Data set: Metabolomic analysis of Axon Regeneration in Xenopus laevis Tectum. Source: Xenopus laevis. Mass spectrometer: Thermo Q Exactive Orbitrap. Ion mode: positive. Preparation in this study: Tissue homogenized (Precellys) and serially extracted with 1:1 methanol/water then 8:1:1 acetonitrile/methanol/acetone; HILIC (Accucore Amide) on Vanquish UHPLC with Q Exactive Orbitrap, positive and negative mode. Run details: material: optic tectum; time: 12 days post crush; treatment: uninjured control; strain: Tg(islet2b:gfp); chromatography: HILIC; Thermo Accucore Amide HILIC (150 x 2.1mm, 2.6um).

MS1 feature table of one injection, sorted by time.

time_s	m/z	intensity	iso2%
204	752.5193	1.7e5	-
204	84.6189	1.6e5	-
204	770.6032	1.5e5	-
204	767.5749	1.4e5	-
204	708.5418	1.1e5	-
204	84.7311	1.0e5	-
205	706.5358	1.1e6	-
205	746.5672	5.0e5	-
205	754.5351	4.1e5	-
205	533.8401	2.5e5	-
205	718.5361	1.8e5	-
205	690.5404	1.8e5	-
205	772.5819	1.6e5	-
205	84.3957	1.5e5	-
205	81.6166	1.4e5	-
206	219.1483	5.3e5	-
206	77.0713	1.5e5	-
208	700.4521	2.0e5	-
209	734.5675	1.1e6	18
209	788.6145	4.6e5	17
209	707.5389	3.8e5	-
209	735.5577	2.3e5	-
209	620.3896	2.1e5	-
209	773.6215	2.1e5	-
209	69.0451	2.1e5	-
209	780.5145	1.9e5	-
209	648.4209	1.7e5	-
209	660.4206	1.6e5	-
209	740.4831	1.3e5	-
209	480.2702	1.2e5	-
209	81.6176	1.1e5	-
209	594.3741	9.7e4	-
211	138.0657	1.3e6	-
211	72.0812	8.7e5	-
213	91.1134	7.4e5	-
213	152.0813	4.7e5	-
213	168.1224	1.4e5	-
215	69.0452	2.7e5	-
215	83.0563	2.6e5	-
215	245.1274	1.4e5	-
215	186.1481	1.4e5	-
216	248.2210	1.5e6	-
216	599.3773	1.3e6	-
216	577.3644	1.0e6	-
216	200.1652	9.3e5	-
216	195.1485	6.3e5	-
216	650.4365	6.1e5	-
216	136.1116	6.1e5	-
216	205.0786	5.5e5	-
216	219.1483	5.1e5	-
216	464.3117	4.9e5	-
216	126.1274	3.5e5	-
216	155.1173	3.4e5	-
216	622.4055	3.4e5	-
216	142.1585	3.0e5	-
216	214.1808	2.8e5	-
216	210.1480	2.4e5	-
216	181.1328	1.9e5	-
216	127.1227	1.6e5	-
216	83.0682	1.5e5	-
216	504.3064	1.4e5	-
216	140.1429	1.3e5	-
216	252.1431	1.1e5	-
216	636.4572	1.0e5	-
216	634.4052	1.0e5	-
216	714.4676	9.8e4	-
217	114.1276	2.0e5	-
218	880.5085	1.3e6	29
218	480.3064	8.1e5	-
218	808.5811	7.9e5	-
218	528.3065	4.0e5	-
218	127.0863	1.9e5	-
218	478.2908	1.8e5	-
218	101.1074	1.5e5	-
218	284.3264	1.4e5	-
218	428.3717	1.2e5	-
218	530.3219	1.2e5	-
220	96.0639	6.3e5	-
220	259.1430	2.3e5	-
220	124.1118	1.6e5	-
220	236.1497	1.6e5	-
220	206.1015	1.2e5	-
220	385.3772	1.1e5	-
220	71.4885	1.0e5	-
221	524.3691	1.4e6	-
221	776.4847	9.7e5	-
221	989.6522	3.6e5	-
221	100.0758	1.0e5	-
224	94.0653	4.8e5	-
224	96.0558	3.0e5	-
226	836.5398	1.7e5	-
226	83.0858	1.1e5	-
227	454.2908	3.8e5	-
227	493.9827	1.5e5	-
227	168.1223	1.2e5	-
227	500.2387	1.0e5	-
228	508.9925	1.6e5	-
228	550.3842	1.2e5	-
229	665.9181	1.3e6	-
229	520.3379	1.1e6	-
229	104.1070	1.0e6	-
229	570.3532	5.8e5	-
229	482.3220	4.2e5	-
229	184.0726	3.8e5	-
229	171.1485	2.7e5	-
229	508.3376	2.7e5	-
229	546.3531	2.3e5	-
229	452.2752	2.1e5	-
229	81.2720	1.2e5	-
229	78.8261	1.2e5	-
229	518.3219	1.2e5	-
229	76.3802	1.0e5	-
229	837.5432	9.8e4	-
229	650.3927	9.4e4	-
230	754.9731	3.1e5	-
230	88.1123	2.4e5	-
230	83.7178	1.2e5	-
234	508.6581	3.7e5	-
234	469.3099	1.2e5	-
234	478.9728	1.1e5	-
234	440.2659	1.0e5	-
235	523.3344	5.4e5	-
235	525.3724	3.2e5	-
235	493.6483	2.6e5	-
235	568.0281	1.6e5	-
235	98.0431	1.4e5	-
235	542.2858	1.4e5	-
235	524.0020	1.3e5	-
235	522.3739	1.0e5	-
236	80.0498	5.5e5	-
236	164.0912	3.6e5	-
237	84.0577	7.3e5	-
237	136.0501	3.6e5	-
237	502.2543	1.2e5	-
238	567.0250	1.1e6	-
238	552.3496	1.1e6	-
238	537.6743	1.0e6	-
238	885.5467	1.0e6	-
238	581.7003	9.3e5	-
238	146.1170	9.1e5	-
238	907.5597	8.3e5	-
238	167.1173	7.8e5	-
238	522.9990	7.1e5	-
238	468.3066	5.6e5	-
238	152.0561	4.8e5	-
238	269.0869	4.6e5	-
238	508.3238	4.4e5	-
238	412.2078	3.8e5	-
238	523.6678	3.7e5	-
238	521.3413	3.3e5	-
238	930.5760	3.2e5	-
238	492.3063	2.8e5	-
238	508.3741	2.5e5	-
238	143.1174	2.5e5	-
238	315.2630	1.4e5	-
238	88.6095	1.4e5	-
238	103.1248	1.3e5	-
238	144.1378	1.3e5	-
238	86.1637	1.3e5	-
238	422.1920	1.2e5	-
238	343.2941	1.2e5	-
238	382.1610	1.2e5	-
238	462.2233	1.2e5	-
238	83.0809	1.1e5	-
238	88.6653	1.1e5	-
238	345.3097	1.1e5	-
238	580.3586	1.1e5	-
238	167.0632	1.0e5	-
238	436.2077	1.0e5	-
238	396.1765	1.0e5	-
238	86.2194	1.0e5	-
238	755.4747	9.9e4	-
238	198.1118	9.8e4	-
239	596.3758	6.5e5	-
239	611.0511	5.4e5	-
239	182.1282	2.2e5	-
239	626.3953	1.9e5	-
239	148.0963	1.8e5	-
241	625.7266	4.0e5	-
243	159.1123	1.3e5	-
244	233.1738	1.9e5	-
244	130.0859	1.0e5	-
245	114.0912	1.3e5	-
246	91.1134	9.2e5	-
246	247.2088	1.2e5	-
246	384.1765	1.2e5	-
246	317.2786	9.8e4	-
247	640.4018	2.8e5	-
247	952.5889	1.6e5	-
247	98.0966	1.5e5	-
248	930.0746	4.8e5	-
248	524.2963	1.8e5	-
248	119.1443	1.1e5	-
249	974.1007	3.1e5	-
249	952.0875	3.0e5	-
249	572.2864	2.6e5	-
250	168.1224	1.8e5	-
251	669.7524	1.6e5	-
252	571.2838	1.4e6	-
252	246.2054	6.8e5	-
